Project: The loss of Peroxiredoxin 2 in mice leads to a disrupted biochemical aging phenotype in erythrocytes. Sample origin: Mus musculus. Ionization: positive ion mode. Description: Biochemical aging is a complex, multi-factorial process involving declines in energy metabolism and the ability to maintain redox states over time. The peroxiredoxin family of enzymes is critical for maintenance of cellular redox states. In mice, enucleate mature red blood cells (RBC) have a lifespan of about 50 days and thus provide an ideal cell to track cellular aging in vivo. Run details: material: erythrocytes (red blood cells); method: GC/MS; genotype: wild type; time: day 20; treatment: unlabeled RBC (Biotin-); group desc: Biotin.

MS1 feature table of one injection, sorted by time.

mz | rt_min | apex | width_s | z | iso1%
340.9 | 9.74 | 1.0e5 | 1 | - | -
218.2 | 9.74 | 9.0e4 | 1 | - | -
387.3 | 9.74 | 8.3e4 | 2 | - | -
191.4 | 9.74 | 6.9e4 | 1 | - | -
446.3 | 9.74 | 6.8e4 | 1 | 1 | 22
211.1 | 9.74 | 1.8e5 | 1 | - | -
103.1 | 9.74 | 1.4e5 | 1 | - | -
101.1 | 9.74 | 1.2e5 | 3 | - | -
256.2 | 9.74 | 1.1e5 | 1 | - | -
388.2 | 9.74 | 7.8e4 | 1 | - | -
328.2 | 9.74 | 7.6e4 | 1 | 1 | 29
217.1 | 9.74 | 7.5e4 | 1 | - | -
373.3 | 9.74 | 6.8e4 | 1 | - | -
206.3 | 9.75 | 8.1e4 | 4 | - | -
102.2 | 9.75 | 7.1e4 | 1 | - | -
193.1 | 9.76 | 6.5e4 | 2 | - | -
116.9 | 9.76 | 7.9e4 | 2 | - | -
95.8 | 9.78 | 8.3e4 | 3 | - | -
146.5 | 9.79 | 9.6e4 | 2 | - | -
149.0 | 9.79 | 6.4e4 | 2 | - | -
217.2 | 9.79 | 6.6e4 | 1 | - | -
191.0 | 9.81 | 9.1e4 | 3 | - | -
281.1 | 9.81 | 1.3e5 | 1 | - | -
147.9 | 9.81 | 8.4e4 | 2 | - | -
221.3 | 9.81 | 7.9e4 | 2 | - | -
255.1 | 9.83 | 1.6e5 | 1 | 1 | 19
269.2 | 9.83 | 6.7e4 | 2 | - | -
331.2 | 9.83 | 2.2e5 | 2 | 1 | 37
346.2 | 9.83 | 8.5e4 | 1 | - | -
57.1 | 9.83 | 6.2e4 | 2 | - | -
254.0 | 9.84 | 2.0e5 | 2 | - | -
128.2 | 9.84 | 1.3e5 | 2 | - | -
145.1 | 9.84 | 1.3e5 | 1 | - | -
146.2 | 9.84 | 9.6e4 | 3 | - | -
119.0 | 9.84 | 7.5e4 | 2 | - | -
149.7 | 9.84 | 6.9e4 | 2 | - | -
100.1 | 9.84 | 6.6e4 | 2 | - | -
245.2 | 9.84 | 2.5e5 | 1 | 1 | 16
148.1 | 9.84 | 1.3e5 | 3 | - | -
149.1 | 9.84 | 1.2e5 | 2 | - | -
